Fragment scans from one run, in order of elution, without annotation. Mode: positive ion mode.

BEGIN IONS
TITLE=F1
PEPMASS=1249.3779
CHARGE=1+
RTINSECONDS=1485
237.0799 100
238.0809 23
223.0657 12
144.9574 8
163.0610 8
1060.3452 7
671.1078 7
1134.9587 7
470.6831 7
692.0709 7
848.2817 7
174.1619 7
224.2750 7
149.0466 6
END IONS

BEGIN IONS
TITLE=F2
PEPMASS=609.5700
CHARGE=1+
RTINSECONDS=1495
267.4060 100
268.3575 82
249.4185 24
250.4406 20
137.3063 16
151.3479 11
323.3650 5
END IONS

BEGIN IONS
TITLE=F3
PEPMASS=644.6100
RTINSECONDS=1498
627.4865 100
626.5800 40
459.3436 31
609.6872 23
586.4706 13
584.3532 12
341.3331 10
585.3204 7
587.1746 7
628.4088 6
608.5544 6
311.3671 5
526.9150 5
571.5452 5
END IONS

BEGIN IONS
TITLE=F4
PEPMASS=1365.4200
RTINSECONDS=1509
1280.7419 100
1347.1335 79
1348.0538 60
1307.8616 58
1328.8435 52
1321.2102 44
1270.4714 43
1304.6702 41
1000.6865 39
1319.1392 33
1349.5768 29
1255.7007 28
1045.3621 23
1099.7411 22
END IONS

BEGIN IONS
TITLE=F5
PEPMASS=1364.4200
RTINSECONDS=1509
1345.8499 100
1305.7770 56
1303.6127 40
1346.7826 35
1322.5367 34
1334.8799 26
1200.5182 26
1107.8120 25
1255.0248 24
1279.3533 24
1260.7231 22
1257.4166 22
1319.0544 21
340.1003 18
END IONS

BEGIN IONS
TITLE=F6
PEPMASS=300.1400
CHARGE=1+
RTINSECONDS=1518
283.2506 100
254.2767 80
240.0564 42
283.9077 20
245.2132 20
272.2296 16
241.1548 16
268.1909 15
239.1896 15
188.1880 14
171.0230 13
232.1811 11
242.1427 10
106.0259 9
END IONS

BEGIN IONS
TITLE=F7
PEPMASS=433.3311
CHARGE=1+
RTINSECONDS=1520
275.0758 100
289.1074 94
141.0924 76
127.0672 75
85.0771 36
293.1328 30
307.1872 22
148.9651 21
415.2297 17
416.1868 15
320.9525 14
373.0182 9
375.1791 8
322.8558 5
END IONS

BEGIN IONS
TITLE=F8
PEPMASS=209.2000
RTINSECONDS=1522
149.0174 100
191.0780 87
166.9641 58
182.2101 45
139.1129 31
153.0746 7
151.1433 4
190.1207 3
END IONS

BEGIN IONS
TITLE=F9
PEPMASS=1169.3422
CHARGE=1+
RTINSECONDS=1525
1151.9022 100
479.2543 94
1034.2335 85
962.8593 74
1052.7278 67
1135.8583 62
1095.6632 52
1114.0031 48
942.7186 38
610.2628 34
1114.8763 27
1126.2064 25
520.1832 22
852.8246 19
END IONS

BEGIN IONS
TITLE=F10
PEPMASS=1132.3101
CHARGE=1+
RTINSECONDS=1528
357.0817 100
355.1002 97
431.0640 95
429.0929 90
430.1799 78
356.1748 73
1115.3876 54
505.0604 44
1114.4722 43
432.0323 41
358.0665 38
281.0629 37
433.1398 36
342.0659 35
END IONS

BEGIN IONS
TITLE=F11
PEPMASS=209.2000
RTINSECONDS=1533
190.9775 100
148.9990 96
167.1180 53
182.2000 49
139.0855 37
153.1611 8
166.1818 7
152.1964 7
151.1764 3
END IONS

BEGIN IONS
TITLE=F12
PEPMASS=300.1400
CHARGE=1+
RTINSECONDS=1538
300.1372 100
283.1938 17
214.9441 7
282.3010 5
170.9623 4
245.0918 4
218.9955 3
256.1609 2
149.1259 2
169.1382 2
264.1926 1
95.1018 1
195.2096 1
225.8457 1
END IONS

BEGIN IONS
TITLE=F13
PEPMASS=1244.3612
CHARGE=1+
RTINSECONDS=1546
1227.2694 100
1204.0994 61
471.1538 43
1212.8779 38
1228.1935 35
1163.0033 16
1189.0461 15
1188.0839 13
1190.3633 9
1185.3530 9
END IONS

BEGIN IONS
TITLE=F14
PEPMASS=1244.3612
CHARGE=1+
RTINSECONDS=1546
1226.0015 100
1227.2125 99
1195.5175 79
1144.5359 74
1013.0543 65
1186.2550 63
1191.0066 58
1184.0256 46
1162.8048 42
945.9351 42
1209.1820 37
1112.0391 35
1154.2922 35
1168.0625 19
END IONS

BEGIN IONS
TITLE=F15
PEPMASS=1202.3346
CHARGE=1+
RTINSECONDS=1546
281.0516 100
221.0845 88
341.0179 77
355.0699 67
149.0451 64
225.0432 52
299.0624 49
359.0284 46
285.0100 27
207.0325 26
147.0655 25
415.0363 24
266.9994 23
239.0956 22
END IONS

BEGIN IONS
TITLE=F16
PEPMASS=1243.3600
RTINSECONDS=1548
1225.1620 100
1226.1252 94
1208.0947 23
1100.4265 22
903.0508 22
1056.9711 22
1127.0920 21
1141.6279 17
1169.6372 15
1048.2178 14
1213.3281 12
1166.9961 11
844.7133 11
1212.6543 11
END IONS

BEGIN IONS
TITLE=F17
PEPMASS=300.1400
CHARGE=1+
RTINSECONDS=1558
300.1426 100
283.1931 19
282.2451 16
268.3137 5
171.1040 3
258.0739 2
243.1926 2
213.0453 2
240.1238 2
223.1678 2
195.9169 2
137.1249 1
241.0072 1
170.1728 1
END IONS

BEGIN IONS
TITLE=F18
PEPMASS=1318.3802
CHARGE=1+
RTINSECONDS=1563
1272.1324 100
901.7072 88
1262.1969 67
1301.2960 66
1290.9763 57
1233.7357 55
722.6700 52
1259.2905 50
1260.1395 49
996.8647 41
310.8207 33
353.1654 30
1246.1121 26
1274.8218 20
END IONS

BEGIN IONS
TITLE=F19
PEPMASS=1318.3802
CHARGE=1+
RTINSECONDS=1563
1233.7256 100
1301.1095 97
1004.6535 48
1265.0204 43
1282.5322 40
835.1724 35
1112.1024 32
1290.1188 32
901.4519 24
1080.5132 20
724.0746 19
1267.6888 17
988.9973 11
1242.2482 11
END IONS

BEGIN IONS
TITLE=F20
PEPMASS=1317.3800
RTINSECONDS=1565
1268.1327 100
1299.2327 93
923.5366 62
1275.1462 43
1300.1390 38
831.5649 30
1276.8699 29
675.5149 26
1287.7061 20
802.5784 16
1270.6707 13
1158.8337 12
END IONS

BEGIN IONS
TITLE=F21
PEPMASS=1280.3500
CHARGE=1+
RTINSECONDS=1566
355.0358 100
357.0893 98
431.0842 96
430.1071 90
356.1288 76
429.0950 67
505.1447 57
341.0793 50
504.2111 48
503.1517 46
1263.2069 46
281.0749 40
358.1108 35
506.1093 35
END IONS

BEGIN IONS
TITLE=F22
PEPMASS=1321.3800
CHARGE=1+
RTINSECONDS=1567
1303.0702 100
1177.9447 67
1312.6503 64
1304.2235 58
1285.2297 52
1236.8165 43
935.8067 37
1092.9657 37
1101.1481 28
1272.8051 27
1305.0903 16
1181.7050 13
1230.9609 12
689.2708 12
END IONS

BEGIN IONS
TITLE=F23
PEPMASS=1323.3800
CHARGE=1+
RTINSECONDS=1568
1305.0170 100
1268.8765 20
1181.4373 18
1290.0337 15
1267.9331 14
1294.1456 14
1192.2306 13
1263.3578 13
1048.4327 12
1207.7712 12
1242.7256 12
1010.4301 11
1265.7515 10
1284.7708 10
END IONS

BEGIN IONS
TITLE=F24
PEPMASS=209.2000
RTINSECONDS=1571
149.0285 100
190.9964 97
166.9645 62
182.2361 57
139.0780 47
153.1144 14
151.0800 5
END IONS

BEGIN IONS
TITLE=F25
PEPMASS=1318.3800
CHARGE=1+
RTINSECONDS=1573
1300.9637 100
1302.1083 93
1283.8489 50
1261.0249 42
1256.5215 39
1283.1791 37
1234.9607 34
1203.3098 34
1261.9517 33
1077.0712 23
607.5707 22
1282.2578 20
953.8022 20
1122.1730 20
END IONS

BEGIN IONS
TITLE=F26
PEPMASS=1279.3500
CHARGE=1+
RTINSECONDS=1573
429.1672 100
1261.6740 72
355.0619 71
356.1035 68
430.1624 52
357.0765 42
503.0992 34
504.2054 31
281.1888 30
282.1606 23
431.1526 22
343.0360 20
283.0804 20
341.1547 19
END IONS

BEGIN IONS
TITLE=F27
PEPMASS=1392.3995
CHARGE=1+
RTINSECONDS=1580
1375.0544 100
1328.1233 50
1375.8583 49
1383.5815 45
1226.1993 34
601.2227 32
1307.6619 25
840.5145 23
1044.9573 21
1319.2561 20
1261.8860 19
1334.0414 19
858.6045 19
1222.2251 16
END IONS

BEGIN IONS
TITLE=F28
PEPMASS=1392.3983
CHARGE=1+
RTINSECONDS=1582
1359.5215 100
1326.9501 80
971.6100 70
1343.8286 57
1243.1925 53
1344.9954 25
1307.2654 18
1351.1124 18
1332.7567 12
END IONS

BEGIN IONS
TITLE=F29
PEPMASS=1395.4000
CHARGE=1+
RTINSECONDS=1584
1376.9198 100
1360.0693 87
1306.5851 76
1161.6862 70
1364.5303 41
1262.6921 39
1378.0530 33
1334.5587 31
1346.1848 27
1351.1099 24
1347.0536 24
1123.8651 23
1309.4425 23
1336.0483 22
END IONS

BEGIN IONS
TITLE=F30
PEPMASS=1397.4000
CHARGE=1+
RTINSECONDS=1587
1378.9468 100
1379.8639 77
1145.6870 55
1069.7300 50
1312.3552 44
1227.3152 38
1143.8417 35
1381.8927 33
735.5372 32
1338.7334 31
826.6334 31
311.2041 28
787.6460 28
1368.7219 27
END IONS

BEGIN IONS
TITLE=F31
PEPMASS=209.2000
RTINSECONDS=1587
149.0542 100
191.0327 79
167.0418 51
182.2137 45
139.1219 35
166.1416 5
152.1854 4
181.1466 4
163.1812 3
END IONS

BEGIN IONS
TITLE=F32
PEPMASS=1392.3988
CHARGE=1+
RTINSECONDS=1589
834.6797 100
1376.9178 96
1377.8749 90
1333.7188 87
1350.0753 78
1289.9614 71
1254.2115 68
1014.8059 58
1330.4688 52
1375.8287 52
1317.8722 44
1121.9561 43
1197.2111 42
1164.0430 38
END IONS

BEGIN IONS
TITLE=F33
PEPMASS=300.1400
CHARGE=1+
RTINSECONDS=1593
283.2998 100
240.2292 41
245.1614 27
241.0099 19
258.0885 11
256.8441 8
136.9924 7
218.0526 7
155.1835 6
228.1867 5
272.0645 5
228.9055 5
270.2814 3
END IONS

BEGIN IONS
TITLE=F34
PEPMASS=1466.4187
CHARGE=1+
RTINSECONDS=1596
1450.6345 100
1208.0546 75
1449.1649 73
1408.1494 72
1430.8098 66
1192.1620 54
1349.9219 45
1417.7173 44
1406.6385 43
1409.3778 23
1433.0890 11
END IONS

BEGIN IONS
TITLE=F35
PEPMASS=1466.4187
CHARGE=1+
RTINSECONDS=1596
1434.8424 100
1304.8844 84
1406.7164 81
1409.3179 73
1452.0807 43
691.0688 40
1226.9711 39
1348.7222 29
1332.8361 23
1430.8782 21
1125.7208 17
964.2775 16
717.2193 14
END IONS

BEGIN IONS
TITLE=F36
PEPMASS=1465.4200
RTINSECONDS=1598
1118.1556 100
1452.8181 91
1448.7930 68
1129.9385 40
1335.0479 23
1404.5493 20
1307.0614 17
1406.8977 14
1381.4105 10
END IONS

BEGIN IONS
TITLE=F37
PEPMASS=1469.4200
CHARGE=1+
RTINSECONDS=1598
1401.3622 100
1451.2980 36
652.4078 32
1022.6277 30
1427.9381 30
1421.3856 29
1427.0546 27
1434.8245 26
355.2845 20
1407.9528 15
1272.2164 15
1450.6077 14
1353.4475 11
END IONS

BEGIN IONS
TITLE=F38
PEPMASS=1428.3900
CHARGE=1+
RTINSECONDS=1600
354.9744 100
429.0526 97
430.0411 90
431.0403 86
356.0083 66
505.0103 61
357.0469 48
340.9493 47
503.1206 47
327.0117 32
432.0968 24
342.0186 23
342.9969 23
1411.2760 22
END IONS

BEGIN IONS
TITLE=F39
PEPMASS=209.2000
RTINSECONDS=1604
191.0445 100
149.0273 82
167.0834 71
182.1838 46
139.0997 42
153.1545 12
END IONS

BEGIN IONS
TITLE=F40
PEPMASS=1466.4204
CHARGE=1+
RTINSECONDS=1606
1449.0596 100
1428.1229 77
1382.7015 55
1432.1515 52
1437.3481 49
1448.0973 46
1351.7789 42
1451.1398 35
1107.1925 34
1311.2926 33
1430.8286 32
1327.8534 31
1402.6997 31
1450.5151 26
END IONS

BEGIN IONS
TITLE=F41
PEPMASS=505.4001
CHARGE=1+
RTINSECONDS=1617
497.1234 100
252.9997 94
487.3600 73
488.2761 61
283.1956 34
445.2019 31
447.1782 26
417.1813 26
469.0051 25
281.0586 22
446.4263 21
459.2993 21
343.0484 21
420.2743 18
END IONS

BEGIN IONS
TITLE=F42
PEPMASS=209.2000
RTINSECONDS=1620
149.0304 100
191.0433 96
167.0446 53
139.1492 29
153.1908 8
152.1809 4
END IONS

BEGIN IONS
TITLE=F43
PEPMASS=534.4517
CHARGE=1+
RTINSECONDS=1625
517.3103 100
516.4924 95
476.2897 41
186.0221 39
474.4813 32
475.2833 29
499.3098 28
477.2368 27
256.2850 20
461.2946 17
452.5304 17
490.1606 17
449.2022 17
493.1602 16
END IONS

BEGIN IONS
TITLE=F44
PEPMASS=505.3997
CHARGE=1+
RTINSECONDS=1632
488.3229 100
253.0095 67
487.2467 62
496.9235 54
447.2920 20
446.2187 15
254.0554 15
445.3344 14
283.1389 14
417.1537 13
478.3802 12
269.0126 11
173.1642 10
421.2044 10
END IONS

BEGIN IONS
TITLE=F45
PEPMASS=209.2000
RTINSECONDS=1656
149.0558 100
191.0344 80
166.9603 57
182.2110 48
139.1583 30
153.1891 10
152.1798 8
163.1320 4
181.1984 4
135.1265 3
151.1893 3
173.2052 3
END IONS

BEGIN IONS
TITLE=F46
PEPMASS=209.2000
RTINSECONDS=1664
191.0034 100
149.0377 98
166.9786 64
182.1756 37
139.1531 31
181.1360 3
END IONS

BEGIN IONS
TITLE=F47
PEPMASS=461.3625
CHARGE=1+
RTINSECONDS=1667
289.1191 100
303.0821 96
141.1796 95
155.0975 60
307.1023 46
99.0765 45
85.0770 42
321.1450 30
149.0571 11
288.3288 10
83.0566 8
443.2671 8
113.1533 7
401.0832 6
END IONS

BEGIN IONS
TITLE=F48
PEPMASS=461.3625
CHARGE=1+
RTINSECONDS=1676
289.0964 100
303.1500 81
141.0736 79
155.1212 59
99.0968 39
85.0985 38
307.1557 37
321.1940 34
149.0201 14
113.1314 7
83.0396 7
443.3334 6
401.3007 4
403.2835 4
END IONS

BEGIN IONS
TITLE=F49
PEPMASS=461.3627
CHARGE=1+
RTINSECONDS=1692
289.1231 100
303.0794 89
141.1113 83
155.1011 60
99.1108 42
85.1123 40
307.2049 35
321.2143 26
148.9861 13
113.1323 9
83.1009 8
443.3524 6
288.1773 5
403.3274 4
END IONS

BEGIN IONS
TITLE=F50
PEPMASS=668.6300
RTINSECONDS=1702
370.3704 100
371.3967 71
369.3615 28
650.5940 18
651.4944 17
311.2938 17
283.3034 12
660.2089 11
608.4054 6
609.4991 6
610.4636 4
659.4742 4
553.1848 3
406.3690 3
END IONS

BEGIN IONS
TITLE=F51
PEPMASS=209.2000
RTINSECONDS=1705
191.0937 100
149.0112 95
182.1984 58
139.0862 47
167.0337 40
100.1338 18
163.1652 5
190.0155 3
END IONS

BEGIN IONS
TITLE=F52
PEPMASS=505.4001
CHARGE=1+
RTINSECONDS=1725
488.3250 100
487.4442 94
447.2292 92
497.4284 88
445.2537 54
496.8050 46
421.0637 40
393.1241 39
443.2788 39
448.0071 33
420.1447 28
428.4139 26
470.1624 23
423.2041 19
END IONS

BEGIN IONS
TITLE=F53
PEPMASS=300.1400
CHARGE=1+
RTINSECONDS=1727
283.2802 100
282.3445 93
214.9304 16
241.0287 15
244.9280 15
243.0747 15
168.0649 12
255.2046 10
212.1562 10
176.1629 9
181.9470 8
269.1601 8
230.1785 8
195.1188 7
END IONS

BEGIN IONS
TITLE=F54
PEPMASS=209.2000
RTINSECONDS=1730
191.1007 100
148.9957 95
167.0407 50
139.1014 39
100.1192 16
153.0995 9
189.9297 6
151.1615 5
138.0269 3
END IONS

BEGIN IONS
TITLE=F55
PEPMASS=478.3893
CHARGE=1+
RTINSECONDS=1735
460.3286 100
461.3439 95
420.2640 47
433.2034 35
447.4284 34
421.1695 26
418.4123 23
415.1990 20
393.1440 20
419.2971 19
405.3494 19
443.1768 16
167.9406 16
411.2851 16
END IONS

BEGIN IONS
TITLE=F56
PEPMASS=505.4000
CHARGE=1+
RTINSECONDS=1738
487.2542 100
445.2233 64
488.2471 47
496.8702 41
447.2114 29
446.2313 23
284.8340 19
463.1945 16
469.4178 15
253.0708 14
467.3682 13
419.6825 12
420.9556 12
176.9440 12
END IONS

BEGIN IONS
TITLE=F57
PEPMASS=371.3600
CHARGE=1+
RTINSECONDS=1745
371.3588 100
161.1327 2
148.1205 2
216.1832 2
150.1367 2
162.1360 1
149.1322 1
109.1016 1
110.1044 1
123.1172 1
95.0856 1
260.2454 1
261.2489 1
258.2289 1
END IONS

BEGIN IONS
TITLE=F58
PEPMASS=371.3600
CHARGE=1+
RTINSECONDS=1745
244.2218 100
260.2469 61
258.2394 53
259.2389 49
288.3036 49
245.2080 46
162.1524 45
274.2478 44
234.2358 43
204.1917 41
216.1854 39
190.1915 38
230.1919 37
135.1231 37
END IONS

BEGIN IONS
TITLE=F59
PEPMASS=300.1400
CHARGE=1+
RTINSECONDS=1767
282.1103 100
283.2232 39
240.0603 38
254.3134 24
291.0826 24
258.0768 23
268.2310 22
245.0575 21
145.1220 15
214.1266 10
264.1586 9
177.8470 9
272.0753 8
211.1230 7
END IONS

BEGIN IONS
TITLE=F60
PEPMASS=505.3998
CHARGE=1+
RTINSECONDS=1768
487.5029 100
447.1797 66
496.7307 60
445.1090 43
446.0165 31
488.4179 29
497.3556 23
459.2822 18
463.2417 17
448.0711 17
462.0609 15
420.2292 14
421.0101 13
431.2983 12
END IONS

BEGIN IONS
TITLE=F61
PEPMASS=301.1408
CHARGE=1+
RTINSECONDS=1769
301.1457 100
301.2189 1
301.2032 1
301.0761 1
301.0450 1
END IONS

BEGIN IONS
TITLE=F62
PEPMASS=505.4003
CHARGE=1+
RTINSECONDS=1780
497.1600 100
487.3514 85
488.4262 50
447.2484 30
446.2262 30
252.9220 24
445.3394 21
448.2203 20
417.1327 20
443.6866 17
329.3556 16
413.3256 15
459.1858 15
463.3903 12
END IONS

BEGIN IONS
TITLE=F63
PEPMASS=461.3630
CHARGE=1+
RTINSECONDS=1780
289.0937 100
303.1111 75
141.1238 68
155.1526 50
99.0949 41
85.1018 37
307.1566 33
321.1928 32
443.2864 11
149.0004 11
83.0985 6
113.0909 6
401.1871 6
403.3058 5
END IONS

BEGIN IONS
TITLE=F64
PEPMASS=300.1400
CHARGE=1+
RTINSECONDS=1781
283.2534 100
240.1894 81
282.2361 38
200.2555 24
245.1423 22
197.0971 16
238.2371 12
137.0855 12
281.2223 12
162.0306 11
112.0798 11
225.2471 8
167.9203 7
156.1448 6
END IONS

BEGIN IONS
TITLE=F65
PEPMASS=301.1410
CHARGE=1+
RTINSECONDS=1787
301.1460 100
301.0760 1
301.2321 1
301.2523 1
END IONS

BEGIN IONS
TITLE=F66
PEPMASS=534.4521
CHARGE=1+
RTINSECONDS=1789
517.3383 100
476.5478 78
516.4087 77
449.2199 71
474.3504 62
475.3302 46
477.2744 30
186.0540 28
256.1409 21
499.2795 21
498.5867 21
417.0956 19
452.8009 18
525.4313 17
END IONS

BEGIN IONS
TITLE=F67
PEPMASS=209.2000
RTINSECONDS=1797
191.0161 100
149.0631 88
182.2172 45
167.1452 39
139.1258 33
152.1913 5
181.0765 4
151.1935 3
END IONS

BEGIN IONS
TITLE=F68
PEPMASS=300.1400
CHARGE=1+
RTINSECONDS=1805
282.2642 100
283.1716 30
241.9206 22
256.0627 19
254.1643 9
254.9609 6
264.2632 6
188.9456 6
268.1353 5
192.0238 5
109.0465 5
244.1111 4
106.1456 3
74.0691 3
END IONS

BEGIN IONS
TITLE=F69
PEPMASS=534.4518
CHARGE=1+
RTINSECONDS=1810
534.4593 100
517.3058 45
516.3408 35
477.2012 29
474.2277 23
476.2488 22
475.3427 20
499.3538 17
186.1185 16
453.1941 11
449.1566 10
525.6500 10
419.1576 10
450.1590 9
END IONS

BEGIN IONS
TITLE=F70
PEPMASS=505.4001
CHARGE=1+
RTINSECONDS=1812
447.0041 100
497.1019 84
487.4168 75
488.3165 47
445.1819 42
420.5110 31
389.2241 27
379.1267 25
335.2198 23
386.8905 22
421.2104 22
253.1009 20
390.0866 14
442.2872 14
END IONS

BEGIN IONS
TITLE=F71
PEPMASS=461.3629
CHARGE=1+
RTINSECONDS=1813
289.0922 100
303.1375 89
141.1672 81
155.1611 63
99.0844 44
85.1139 42
307.1930 38
321.2443 32
443.4015 10
148.9980 8
403.0369 8
113.1433 8
401.3047 7
END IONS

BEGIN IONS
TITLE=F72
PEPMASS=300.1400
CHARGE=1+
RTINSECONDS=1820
283.2845 100
282.2333 34
212.0266 32
245.0905 23
273.0516 10
272.0067 9
210.2404 9
252.2106 9
128.0110 6
171.1950 4
270.0336 3
285.2503 3
END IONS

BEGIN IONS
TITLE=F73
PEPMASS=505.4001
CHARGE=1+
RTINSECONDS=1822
497.0383 100
447.1730 73
487.3629 69
445.2819 51
488.3907 46
446.1749 43
420.0760 37
420.9268 33
460.8710 24
469.3989 23
329.2335 20
419.3411 19
417.2708 19
448.0497 16
END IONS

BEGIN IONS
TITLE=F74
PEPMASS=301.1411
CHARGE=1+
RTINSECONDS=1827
106.0650 100
245.0802 88
END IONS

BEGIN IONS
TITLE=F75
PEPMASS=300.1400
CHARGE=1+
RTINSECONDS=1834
283.3123 100
173.2193 59
245.1808 48
298.0391 41
139.1074 34
204.2206 31
222.0652 31
199.0037 28
147.1614 22
240.0557 20
273.3280 17
221.1566 16
241.1703 15
194.1616 14
END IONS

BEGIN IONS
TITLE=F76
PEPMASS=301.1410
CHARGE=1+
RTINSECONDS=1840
106.0650 100
END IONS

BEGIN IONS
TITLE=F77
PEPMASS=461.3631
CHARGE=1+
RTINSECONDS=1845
289.1654 100
141.1121 97
303.2043 79
155.1394 66
99.0830 50
307.1838 44
85.0900 42
321.1976 37
403.2382 12
149.0229 11
113.1405 11
83.1037 9
401.1092 7
443.2989 7
END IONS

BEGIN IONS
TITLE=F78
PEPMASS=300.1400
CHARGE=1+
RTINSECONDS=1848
283.2326 100
282.1318 20
214.8112 18
243.1781 17
245.1916 15
265.1627 15
188.1243 13
228.0746 9
127.1619 7
171.2095 6
149.0780 6
272.9940 6
236.0956 6
268.0787 6
END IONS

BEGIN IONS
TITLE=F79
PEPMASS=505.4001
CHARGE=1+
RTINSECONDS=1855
497.1199 100
487.3754 74
447.2177 61
420.7031 49
445.2895 44
488.3906 33
446.2922 33
387.2402 29
329.2937 22
415.1971 20
428.4290 18
469.1373 17
417.3355 17
390.0563 14
END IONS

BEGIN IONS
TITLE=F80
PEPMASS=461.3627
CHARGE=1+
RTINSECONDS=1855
289.0870 100
141.1054 77
303.1675 75
155.1052 70
99.1075 46
85.0640 38
307.1723 34
321.1711 33
148.9670 12
443.2325 9
401.1112 7
113.0734 6
403.1549 5
END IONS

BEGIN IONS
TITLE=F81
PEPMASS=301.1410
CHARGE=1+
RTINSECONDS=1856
301.1454 100
301.2023 1
301.0587 1
END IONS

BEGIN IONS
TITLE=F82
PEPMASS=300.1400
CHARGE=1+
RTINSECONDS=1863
283.2163 100
254.2403 37
281.9023 35
218.1616 22
239.1078 15
237.8571 14
257.8665 11
240.0013 10
263.7443 9
177.9916 8
245.0797 7
241.1326 6
208.1000 5
124.0849 5
END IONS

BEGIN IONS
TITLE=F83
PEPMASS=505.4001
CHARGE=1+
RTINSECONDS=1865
445.2173 100
487.2726 92
497.0427 80
488.3376 61
447.1967 56
253.1037 38
421.1250 30
496.0677 28
365.3113 18
420.0892 17
386.9803 14
329.2800 13
431.3525 13
423.0936 13
END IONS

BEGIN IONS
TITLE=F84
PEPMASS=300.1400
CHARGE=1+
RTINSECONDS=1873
282.2045 100
283.2854 83
245.2112 65
240.1472 36
222.2607 30
283.8978 22
239.0938 20
241.1209 17
131.0151 16
268.1477 16
255.2589 15
259.1101 15
254.2718 14
189.1616 13
END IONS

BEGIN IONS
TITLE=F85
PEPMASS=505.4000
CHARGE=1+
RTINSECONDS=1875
497.1506 100
487.4942 81
488.3321 70
447.3143 41
445.3520 39
446.1201 33
429.0420 29
466.7812 29
329.2694 28
463.3787 27
419.9660 26
389.1639 25
422.9878 23
427.2208 23
END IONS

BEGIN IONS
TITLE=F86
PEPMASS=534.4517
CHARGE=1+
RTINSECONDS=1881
517.3834 100
516.3616 92
477.0282 73
475.2669 63
476.1956 50
186.0472 50
448.9618 49
474.2698 41
525.3256 30
449.9481 25
490.9464 22
490.2701 22
418.9913 21
417.1607 20
END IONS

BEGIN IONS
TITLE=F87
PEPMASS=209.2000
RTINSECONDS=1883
149.0037 100
190.9792 85
167.0374 46
139.1250 35
152.1897 6
59.0754 4
206.2632 3
121.1227 3
END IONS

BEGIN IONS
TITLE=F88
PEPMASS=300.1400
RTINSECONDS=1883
245.0508 100
283.2421 81
168.0687 33
203.0038 30
282.1830 29
185.1551 18
258.7558 16
172.1746 15
219.0136 15
153.0885 14
240.1609 13
254.2414 12
267.3216 9
238.9759 7
END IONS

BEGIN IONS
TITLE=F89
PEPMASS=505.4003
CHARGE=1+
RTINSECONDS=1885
497.2042 100
447.1346 91
488.4135 89
487.4583 78
445.1099 60
420.8943 37
429.4470 33
387.1957 30
448.3266 30
389.4257 29
253.1001 23
469.1223 23
388.4590 21
420.1011 19
END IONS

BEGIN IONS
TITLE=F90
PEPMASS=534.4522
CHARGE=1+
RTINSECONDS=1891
517.3741 100
516.3398 61
475.3578 56
449.0257 53
474.4665 52
476.4375 41
186.0651 40
417.1906 31
477.1875 29
453.1552 25
415.0744 23
490.1950 19
499.1787 18
473.5390 18
END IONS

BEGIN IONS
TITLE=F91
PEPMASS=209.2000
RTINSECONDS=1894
149.0029 100
191.0559 85
182.1312 47
167.1245 46
139.0912 35
166.1413 6
192.1562 4
59.0145 3
END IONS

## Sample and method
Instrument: LTQ Velos ETD
Run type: pooled QC
Method: LC-MS/MS lipidomics, positive mode
Project: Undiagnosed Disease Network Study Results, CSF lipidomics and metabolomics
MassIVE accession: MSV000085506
